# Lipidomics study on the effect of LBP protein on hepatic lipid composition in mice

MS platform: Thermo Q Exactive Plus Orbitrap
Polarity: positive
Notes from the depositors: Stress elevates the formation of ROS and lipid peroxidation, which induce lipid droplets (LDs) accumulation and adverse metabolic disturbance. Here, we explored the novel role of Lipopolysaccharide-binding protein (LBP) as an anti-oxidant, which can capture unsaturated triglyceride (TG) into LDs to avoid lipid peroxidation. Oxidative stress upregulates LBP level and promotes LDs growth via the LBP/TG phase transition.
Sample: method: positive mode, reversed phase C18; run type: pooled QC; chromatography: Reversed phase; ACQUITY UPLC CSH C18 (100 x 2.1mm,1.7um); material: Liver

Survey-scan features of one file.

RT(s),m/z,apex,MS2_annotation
972,1675.4734,3.2e7,
972,549.4866,2.9e7,C35H65O4+
972,211.6914,2.3e7,
972,1650.4594,2.3e7,
972,211.9357,1.9e7,
972,1701.4871,3.3e7,
972,930.8463,2.5e7,
973,1727.5034,3.0e7,
974,872.7685,4.7e9,
974,575.5021,5.7e7,C37H67O4+
974,218.1887,4.7e7,
974,956.8622,4.3e7,
974,218.1956,3.3e7,
974,218.4394,3.0e7,
974,942.8470,2.1e7,
974,218.4463,2.0e7,
974,855.7414,2.0e7,
975,599.5029,4.4e7,
975,601.5189,2.9e7,
975,1753.5170,2.1e7,
975,224.6994,1.7e7,
976,898.7831,2.8e9,TG 54:5; C57H100O6 [M+NH4]+
976,224.6923,3.2e7,
976,982.8786,2.4e7,
976,224.9431,1.9e7,
979,922.7837,2.3e9,
979,896.7687,1.0e9,
979,948.7992,6.1e8,
979,230.6924,2.8e7,
979,1006.8784,1.8e7,
979,230.9431,1.8e7,
981,949.8026,4.1e8,
981,974.8154,7.1e7,TG 60:9; C63H104O6 [M+NH4]+
981,1424.3883,3.9e7,
981,808.7383,1.8e7,
983,860.7686,5.7e8,TG 51:3; C54H98O6 [M+NH4]+
983,834.7530,2.2e8,TG 49:2; C52H96O6 [M+NH4]+
986,950.8135,6.6e8,TG 58:7; C61H104O6 [M+NH4]+
986,886.7840,3.7e8,TG 53:4; C56H100O6 [M+NH4]+
987,924.7984,1.9e9,TG 56:6; C59H102O6 [M+NH4]+
987,912.7987,1.0e8,TG 55:5; C58H102O6 [M+NH4]+
987,231.1965,2.7e7,
987,231.4473,1.7e7,
989,976.8299,6.0e7,TG 60:8; C63H106O6 [M+NH4]+
989,921.7718,1.8e7,
990,936.7990,6.9e7,TG 57:7; C60H102O6 [M+NH4]+
990,910.7834,5.3e7,C58H104NO6+
991,822.7530,9.7e8,TG 48:1; C51H96O6 [M+NH4]+
991,796.7374,7.6e7,TG 46:0; C49H94O6 [M+NH4]+
991,549.4866,4.8e7,C35H65O4+
992,848.7685,2.4e9,TG 50:2; C53H98O6 [M+NH4]+
992,1679.5032,3.1e7,
992,1500.4081,2.7e7,
992,212.1886,2.3e7,
992,932.8604,2.3e7,
992,603.5338,2.1e7,C39H72O5 [M+H-H2O]+
992,212.1951,1.9e7,
993,575.5020,7.5e7,C37H67O4+
993,1705.5195,4.1e7,
993,577.5181,4.1e7,C37H69O4+
993,1499.4087,1.8e7,
994,874.7841,4.2e9,
994,218.6926,4.4e7,
994,218.9433,2.6e7,
995,601.5185,6.1e7,C39H69O4+
995,1731.5341,4.3e7,
995,218.6993,3.2e7,
995,218.9500,2.0e7,
996,958.8786,3.5e7,
996,1757.5507,2.3e7,
996,944.8615,1.8e7,
998,900.7991,2.4e9,
998,225.1963,2.5e7,
998,225.4470,1.7e7,
999,976.8305,5.8e7,TG 60:8; C63H106O6 [M+NH4]+
999,912.8000,3.0e7,TG 55:5; C58H102O6 [M+NH4]+
1000,924.7991,5.9e8,TG 56:6; C59H102O6 [M+NH4]+
1000,950.8149,3.9e8,
1002,836.7686,1.6e8,TG 49:1; C52H98O6 [M+NH4]+
1003,1572.4245,2.2e7,
1004,888.7992,9.4e8,
1004,862.7842,5.4e8,TG 51:2; C54H100O6 [M+NH4]+
1004,914.8147,2.6e8,TG 55:4; C58H104O6 [M+NH4]+
1004,369.3507,4.5e7,C27H45+
1004,666.6179,2.9e7,CE 18:2; C45H76O2 [M+NH4]+
1005,978.8462,5.6e7,TG 60:7; C63H108O6 [M+NH4]+
1005,938.8138,1.9e7,TG 57:6; C60H104O6 [M+NH4]+
1006,952.8293,3.1e8,TG 58:6; C61H106O6 [M+NH4]+
1007,940.8278,1.9e7,
1008,926.8138,1.3e9,TG 56:5; C59H104O6 [M+NH4]+
1010,219.4538,1.8e7,
1011,876.7990,4.2e9,TG 52:2; C55H102O6 [M+NH4]+
1011,850.7832,1.6e9,
1011,577.5172,1.5e8,C37H69O4+
1011,824.7678,1.1e8,
1011,603.5337,8.7e7,
1011,1709.5489,6.5e7,
1011,1735.5645,5.8e7,
1011,219.1962,4.2e7,
1011,960.8924,3.6e7,
